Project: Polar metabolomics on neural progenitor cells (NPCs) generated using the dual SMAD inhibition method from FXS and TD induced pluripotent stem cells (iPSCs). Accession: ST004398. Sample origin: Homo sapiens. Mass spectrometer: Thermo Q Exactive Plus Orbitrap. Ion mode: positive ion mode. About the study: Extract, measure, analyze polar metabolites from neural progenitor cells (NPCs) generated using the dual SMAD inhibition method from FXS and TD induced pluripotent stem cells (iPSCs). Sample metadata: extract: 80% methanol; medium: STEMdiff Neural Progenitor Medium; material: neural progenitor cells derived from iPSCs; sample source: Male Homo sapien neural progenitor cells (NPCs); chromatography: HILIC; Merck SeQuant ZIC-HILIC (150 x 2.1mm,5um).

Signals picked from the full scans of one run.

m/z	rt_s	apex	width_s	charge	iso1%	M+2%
146.165	210	5.4e4	20	-	-	-
213.123	210	4.8e4	7	-	-	-
167.082	210	4.3e4	9	-	-	-
680.480	210	4.1e4	9	-	-	-
83.086	212	5.4e4	29	-	-	-
419.315	212	4.5e4	13	-	-	-
210.079	213	1.3e5	21	-	-	-
378.321	213	6.1e4	13	-	-	-
146.980	215	6.6e5	9	-	-	-
157.170	215	4.8e5	34	-	-	-
129.066	215	8.0e4	84	-	-	-
103.087	215	5.7e4	56	-	-	-
95.061	216	6.0e5	167	-	-	-
102.092	216	4.8e5	178	-	-	-
140.082	216	4.7e5	100	-	-	-
85.077	216	4.5e5	37	-	-	-
172.112	216	4.2e5	36	-	-	-
261.110	216	4.0e5	13	-	-	-
113.071	216	3.8e5	151	-	-	-
136.087	216	3.7e5	93	-	-	-
131.162	216	3.5e5	77	-	-	-
139.123	216	3.2e5	36	-	-	-
197.165	216	3.0e5	10	-	-	-
261.131	216	2.7e5	7	-	-	-
302.284	216	2.7e5	6	-	-	-
163.098	216	2.6e5	66	-	-	-
279.093	216	2.6e5	13	-	-	-
217.104	216	2.6e5	6	-	-	-
149.074	216	2.6e5	34	-	-	-
200.143	216	2.6e5	34	-	-	-
242.284	216	2.6e5	26	-	-	-
346.310	216	2.4e5	10	-	-	-
149.082	216	2.4e5	77	-	-	-
214.253	216	2.2e5	47	-	-	-
305.157	216	2.2e5	6	-	-	-
320.294	216	2.1e5	24	-	-	-
318.279	216	1.7e5	6	-	-	-
123.092	216	1.7e5	36	-	-	-
150.103	216	1.7e5	78	-	-	-
185.128	216	1.7e5	6	-	-	-
243.185	216	1.6e5	14	-	-	-
168.069	216	1.5e5	11	-	-	-
185.111	216	1.5e5	26	-	-	-
139.050	216	1.5e5	23	-	-	-
121.040	216	1.4e5	17	-	-	-
284.197	216	1.4e5	86	-	-	-
268.212	216	1.4e5	14	-	-	-
365.157	216	1.3e5	24	-	-	-
153.066	216	1.3e5	19	-	-	-
216.158	216	1.2e5	31	-	-	-
277.105	216	1.2e5	31	-	-	-
231.120	216	1.1e5	33	-	-	-
162.103	216	1.1e5	53	-	-	-
233.078	216	1.0e5	49	-	-	-
522.597	216	9.7e4	135	-	-	-
246.139	216	9.5e4	20	-	-	-
198.128	216	9.1e4	40	-	-	-
146.060	216	9.1e4	24	-	-	-
153.102	216	8.9e4	49	-	-	-
339.264	216	8.8e4	64	-	-	-
388.254	216	8.6e4	29	-	-	-
188.107	216	8.5e4	37	-	-	-
408.272	216	8.4e4	49	-	-	-
152.107	216	8.3e4	36	-	-	-
133.076	216	8.2e4	53	-	-	-
155.081	216	8.1e4	164	-	-	-
283.175	216	7.9e4	37	-	-	-
256.263	216	7.7e4	64	-	-	-
126.128	216	7.7e4	16	-	-	-
248.201	216	7.6e4	14	-	-	-
161.107	216	7.5e4	13	-	-	-
138.055	216	7.4e4	94	-	-	-
187.144	216	7.1e4	11	-	-	-
165.102	216	6.9e4	14	-	-	-
271.319	216	6.3e4	11	-	-	-
125.090	216	6.2e4	19	-	-	-
284.170	216	5.8e4	7	-	-	-
252.109	216	5.8e4	19	-	-	-
116.118	216	5.8e4	19	-	-	-
211.144	216	5.3e4	24	-	-	-
298.186	216	5.0e4	13	-	-	-
267.159	216	4.8e4	10	-	-	-
209.069	216	4.6e4	17	-	-	-
128.954	217	6.0e5	59	-	-	-
125.082	217	3.8e5	174	-	-	-
106.087	217	1.4e5	19	-	-	-
161.082	217	1.0e5	144	-	-	-
284.295	217	9.4e4	111	-	-	-
170.072	217	8.7e4	11	-	-	-
176.143	217	5.9e4	34	-	-	-
290.269	217	3.7e4	14	-	-	-
134.081	219	2.4e5	16	-	-	-
244.154	219	1.3e5	24	-	-	-
147.030	219	7.4e4	17	-	-	-
234.149	219	5.7e4	19	-	-	-
148.023	220	8.7e4	17	-	-	-
76.076	220	5.2e4	20	-	-	-
100.022	222	9.7e4	24	-	-	-
171.078	222	8.4e4	13	-	-	-
181.108	222	6.3e4	54	-	-	-
228.123	222	3.7e4	10	-	-	-
134.060	223	4.2e5	14	-	-	-
196.078	223	3.6e5	13	-	-	-
124.076	223	1.9e5	19	-	-	-
229.154	223	1.4e5	36	-	-	-
234.185	223	1.2e5	172	-	-	-
108.056	223	1.2e5	174	-	-	-
136.112	223	1.2e5	23	-	-	-
195.081	223	1.0e5	11	-	-	-
273.058	223	6.7e4	10	-	-	-
108.081	223	6.3e4	29	-	-	-
93.041	223	6.1e4	24	-	-	-
94.046	223	5.4e4	21	-	-	-
107.071	223	5.3e4	24	-	-	-
171.138	223	5.1e4	31	-	-	-
269.211	223	4.9e4	9	-	-	-
177.106	223	4.3e4	13	-	-	-
169.122	223	4.1e4	9	-	-	-
274.055	225	2.2e5	17	-	-	-
130.050	225	9.1e4	97	-	-	-
99.075	225	7.4e4	61	-	-	-
98.097	225	6.6e4	68	-	-	-
109.032	225	5.7e4	7	-	-	-
137.046	225	5.6e4	11	-	-	-
275.175	225	4.8e4	27	-	-	-
130.123	225	4.6e4	14	-	-	-
203.107	225	4.6e4	17	-	-	-
226.118	226	4.0e5	27	-	-	-
178.035	226	8.2e4	73	-	-	-
150.077	226	6.9e4	27	-	-	-
664.457	226	6.0e4	29	-	-	-
183.113	226	5.6e4	11	-	-	-
184.073	226	5.2e4	19	-	-	-
168.946	226	4.4e4	10	-	-	-
428.276	226	3.8e4	11	-	-	-
377.145	227	5.5e4	16	-	-	-
235.080	227	5.3e4	23	-	-	-
311.164	229	2.9e5	182	1	31	-
144.927	229	1.8e5	77	-	-	-
217.118	229	6.8e4	19	-	-	-
167.082	229	6.0e4	31	-	-	-
151.061	229	5.6e4	21	-	-	-
327.078	229	5.2e4	37	-	-	-
127.050	229	5.0e4	24	-	-	-
139.061	229	4.7e4	17	-	-	-
186.112	229	4.5e4	26	-	-	-
251.089	230	6.8e4	21	-	-	-
111.044	230	5.8e4	37	-	-	-
103.131	230	4.5e4	13	-	-	-
150.055	232	6.5e5	14	1	11	-
209.102	232	1.1e5	26	-	-	-
85.029	232	9.0e4	14	-	-	-
186.008	232	4.8e4	23	-	-	-
201.123	232	4.7e4	10	-	-	-
155.107	233	6.0e4	69	-	-	-
182.092	233	5.4e4	17	-	-	-
322.910	233	5.2e4	13	-	-	-
232.142	235	9.2e4	19	-	-	-
211.133	235	5.7e4	34	-	-	-
261.121	236	1.2e5	64	-	-	-
254.102	236	7.0e4	17	-	-	-
560.470	236	6.4e4	44	-	-	-
271.318	236	6.1e4	26	-	-	-
150.112	237	3.1e5	21	-	-	-
177.077	237	6.8e4	66	-	-	-
101.116	237	6.7e4	53	-	-	-
173.081	237	5.9e4	20	-	-	-
218.211	239	1.8e5	33	-	-	-
99.067	239	7.2e4	71	-	-	-
226.180	239	6.2e4	49	-	-	-
111.081	239	5.3e4	11	-	-	-
234.159	240	1.1e5	21	-	-	-
269.161	240	8.2e4	27	-	-	-
173.165	240	6.8e4	26	-	-	-
126.128	240	6.2e4	19	-	-	-
187.097	240	5.8e4	40	-	-	-
215.154	242	5.9e5	9	-	-	-
169.134	242	5.0e5	43	-	-	-
87.100	242	5.0e5	31	-	-	-
155.154	242	4.4e5	9	-	-	-
99.056	242	4.4e5	188	-	-	-
87.092	242	3.7e5	31	-	-	-
109.076	242	3.3e5	118	-	-	-
270.315	242	3.2e5	188	-	-	-
159.100	242	2.6e5	7	-	-	-
98.080	242	2.1e5	31	-	-	-
175.098	242	2.0e5	53	-	-	-
125.107	242	2.0e5	44	-	-	-
148.087	242	1.9e5	125	-	-	-
138.103	242	1.9e5	53	-	-	-
143.118	242	1.5e5	9	-	-	-
164.093	242	1.4e5	148	-	-	-
126.103	242	1.4e5	114	-	-	-
112.095	242	1.1e5	17	-	-	-
137.071	242	1.0e5	103	-	-	-
111.067	242	8.9e4	16	-	-	-
94.066	242	8.7e4	74	-	-	-
157.134	242	8.0e4	59	-	-	-
148.112	242	7.9e4	27	-	-	-
178.097	242	7.7e4	50	-	-	-
168.113	242	7.3e4	66	-	-	-
232.170	242	7.2e4	46	-	-	-
137.107	242	6.6e4	9	-	-	-
286.237	242	6.0e4	33	-	-	-
205.108	242	5.5e4	11	-	-	-
185.092	242	5.4e4	10	-	-	-
209.154	242	5.3e4	39	-	-	-
112.112	242	5.2e4	11	-	-	-
150.091	242	5.2e4	19	-	-	-
172.146	242	4.9e4	13	-	-	-
203.107	242	4.5e4	11	-	-	-
438.379	242	4.4e4	11	-	-	-
379.238	243	6.5e5	56	-	-	-
277.199	243	4.7e5	189	-	-	-
85.040	243	8.6e4	113	-	-	-
136.076	243	8.6e4	47	-	-	-
122.027	243	7.8e4	11	-	-	-
212.164	243	7.2e4	87	-	-	-
189.123	243	5.9e4	27	-	-	-
110.097	243	4.9e4	14	-	-	-
269.211	243	4.3e4	11	-	-	-
140.037	245	6.2e5	6	-	-	-
156.102	245	2.2e5	23	-	-	-
224.091	245	8.3e4	19	-	-	-
232.075	245	6.7e4	24	-	-	-
165.091	245	4.5e4	17	-	-	-
268.104	246	3.1e5	16	-	-	-
306.072	246	1.3e5	16	-	-	-
154.086	246	5.5e4	21	-	-	-
455.185	247	2.2e5	13	-	-	-
120.056	247	6.4e4	27	-	-	-
284.331	249	9.3e4	100	-	-	-
167.118	249	8.4e4	77	-	-	-
176.143	249	6.8e4	17	-	-	-
164.115	249	5.2e4	10	-	-	-
266.079	250	5.8e5	27	-	-	-
222.080	250	2.9e5	11	-	-	-
222.091	250	1.9e5	9	-	-	-
315.272	250	1.5e5	177	-	-	-
222.095	250	1.3e5	20	-	-	-
488.394	250	1.2e5	20	-	-	-
677.296	250	1.1e5	24	-	-	-
135.067	250	1.1e5	145	-	-	-
203.103	250	9.5e4	24	-	-	-
489.212	250	8.3e4	11	-	-	-
380.221	250	7.6e4	20	-	-	-
123.075	250	6.0e4	11	-	-	-
189.113	250	5.3e4	13	-	-	-
268.177	252	7.4e5	20	-	-	-
433.203	252	6.9e5	17	1	21	-
466.209	252	6.3e5	21	-	-	-
481.180	252	4.0e5	20	-	-	-
288.253	252	3.2e5	27	-	-	-
280.169	252	3.1e5	13	-	-	-
222.149	252	3.0e5	7	-	-	-
192.138	252	3.0e5	191	-	-	-
487.188	252	2.7e5	20	-	-	-
222.137	252	2.6e5	13	-	-	-
709.390	252	2.6e5	14	1	36	-
903.469	252	2.6e5	13	1	68	-
392.221	252	2.4e5	28	-	-	-
128.071	252	2.4e5	147	-	-	-
222.143	252	2.0e5	13	-	-	-
923.396	252	1.9e5	11	-	-	-
309.184	252	1.5e5	24	-	-	-
142.033	252	1.3e5	16	-	-	-
193.108	252	1.1e5	11	-	-	-
678.293	252	1.1e5	8	-	-	-
190.050	252	9.3e4	78	-	-	-
116.053	252	9.2e4	11	-	-	-
294.184	252	9.0e4	17	-	-	-
151.087	252	8.2e4	77	-	-	-
141.077	252	8.2e4	43	-	-	-
206.067	252	7.6e4	100	-	-	-
208.133	252	7.1e4	37	-	-	-
685.306	252	6.6e4	7	-	-	-
296.208	252	6.3e4	16	-	-	-
228.123	252	6.1e4	19	-	-	-
910.423	253	3.4e5	14	-	-	-
708.296	253	2.1e5	14	-	-	-
83.085	253	1.8e5	11	-	-	-
164.037	253	1.5e5	26	-	-	-
193.134	253	1.1e5	171	-	-	-
161.111	253	1.0e5	78	-	-	-
176.093	253	9.8e4	154	-	-	-
295.168	253	9.4e4	10	-	-	-
278.211	253	9.3e4	88	-	-	-
365.207	253	7.8e4	117	-	-	-
100.935	253	6.5e4	10	-	-	-
103.087	253	5.7e4	11	-	-	-
325.179	255	6.9e5	26	-	-	-
676.293	255	2.6e5	24	-	-	-
702.288	255	1.8e5	13	-	-	-
100.824	255	1.7e5	8	-	-	-
76.257	255	1.4e5	18	-	-	-
321.220	255	1.2e5	18	-	-	-
162.076	255	8.3e4	17	-	-	-
175.090	255	8.3e4	7	-	-	-
509.170	255	8.0e4	18	-	-	-
902.467	256	6.1e5	11	-	-	-
269.169	256	2.7e5	20	-	-	-
223.735	256	1.7e5	17	-	-	-
123.011	256	1.1e5	23	-	-	-
400.244	256	1.0e5	141	-	-	-
88.048	256	9.9e4	111	-	-	-
101.060	256	9.7e4	80	-	-	-
482.183	256	9.0e4	17	-	-	-
352.248	256	7.6e4	20	-	-	-
148.097	256	6.8e4	8	-	-	-
683.306	257	5.6e5	16	2	68	-
134.027	257	5.3e5	17	-	-	-
295.205	257	3.9e5	20	-	-	-
222.085	257	3.7e5	10	-	-	-
222.150	257	3.0e5	8	-	-	-
201.196	257	2.8e5	41	-	-	-
222.009	257	1.7e5	20	-	-	-
911.421	257	1.2e5	14	-	-	-
118.069	257	7.8e4	100	-	-	-
130.123	257	7.3e4	27	-	-	-
220.514	259	2.0e5	17	-	-	-
326.182	259	1.8e5	14	-	-	-
454.209	259	1.3e5	16	2	77	-
222.091	259	1.3e5	14	-	-	-
159.149	259	1.2e5	17	-	-	-
101.035	259	1.1e5	97	-	-	-
238.180	259	1.1e5	135	-	-	-
148.090	259	1.1e5	26	-	-	-
343.189	259	9.0e4	20	-	-	-
214.099	259	8.6e4	80	-	-	-
441.226	260	5.5e5	13	-	-	-
467.201	260	2.5e5	21	-	-	-
282.053	260	1.2e5	27	-	-	-
177.077	260	7.5e4	14	-	-	-
213.094	260	7.3e4	14	-	-	-
285.124	262	4.4e5	24	-	-	-
220.072	262	1.3e5	14	-	-	-
149.096	262	1.0e5	84	-	-	-
314.091	262	7.0e4	13	-	-	-
171.138	262	6.0e4	16	-	-	-
221.715	263	1.8e5	10	-	-	-
91.030	263	1.5e5	127	-	-	-
485.190	263	1.4e5	17	-	-	-
145.133	263	1.4e5	28	-	-	-
72.045	263	1.3e5	28	-	-	-
112.062	263	1.1e5	11	-	-	-
453.210	263	9.4e4	14	-	-	-
137.059	263	7.4e4	13	-	-	-
176.038	264	2.5e5	20	-	-	-
262.069	264	2.3e5	27	-	-	-
218.538	264	2.0e5	10	-	-	-
114.128	264	1.4e5	43	-	-	-
180.102	264	1.3e5	40	-	-	-
116.034	264	1.3e5	24	-	-	-
442.229	264	1.3e5	11	-	-	-
298.095	264	1.1e5	24	-	-	-
267.159	264	8.6e4	63	-	-	-
198.128	264	7.5e4	16	-	-	-
89.060	264	6.7e4	8	-	-	-
212.103	266	3.8e5	23	-	-	-
251.069	266	2.7e5	20	-	-	-
488.186	266	2.6e5	10	-	-	-
447.214	266	2.1e5	13	-	-	-
357.170	266	2.0e5	13	-	-	-
174.112	266	1.8e5	24	-	-	-
222.082	266	1.8e5	10	-	-	-
228.103	266	1.5e5	14	-	-	-
142.086	266	1.3e5	74	-	-	-
83.049	266	1.2e5	16	-	-	-
116.107	266	1.2e5	81	-	-	-
94.066	266	1.0e5	58	-	-	-
284.331	266	1.0e5	37	-	-	-
150.066	266	1.0e5	35	-	-	-
99.075	266	8.2e4	21	-	-	-
305.124	266	7.9e4	6	-	-	-
199.176	266	6.8e4	20	-	-	-
221.115	267	7.3e5	20	-	-	-
245.118	267	4.2e5	16	-	-	-
346.073	267	3.7e5	18	-	-	-
323.095	267	3.0e5	14	-	-	-
218.542	267	1.6e5	16	-	-	-
160.097	267	1.6e5	23	-	-	-
265.175	267	1.6e5	14	-	-	-
291.172	267	1.3e5	13	-	-	-
200.201	267	9.7e4	27	-	-	-
259.190	267	9.1e4	57	-	-	-
113.060	267	6.3e4	13	-	-	-
220.149	269	3.9e5	11	-	-	-
461.210	269	3.7e5	13	1	20	-
220.135	269	2.5e5	16	-	-	-
98.023	269	2.4e5	17	-	-	-
143.154	269	2.3e5	33	-	-	-
220.090	269	2.0e5	11	-	-	-
178.053	269	2.0e5	24	-	-	-
186.222	269	1.5e5	50	-	-	-
469.196	269	1.4e5	11	-	-	-
180.138	269	1.2e5	101	-	-	-
279.101	269	1.1e5	172	-	-	-
246.127	269	8.7e4	17	-	-	-
483.193	269	8.6e4	6	-	-	-
154.086	269	8.3e4	58	-	-	-
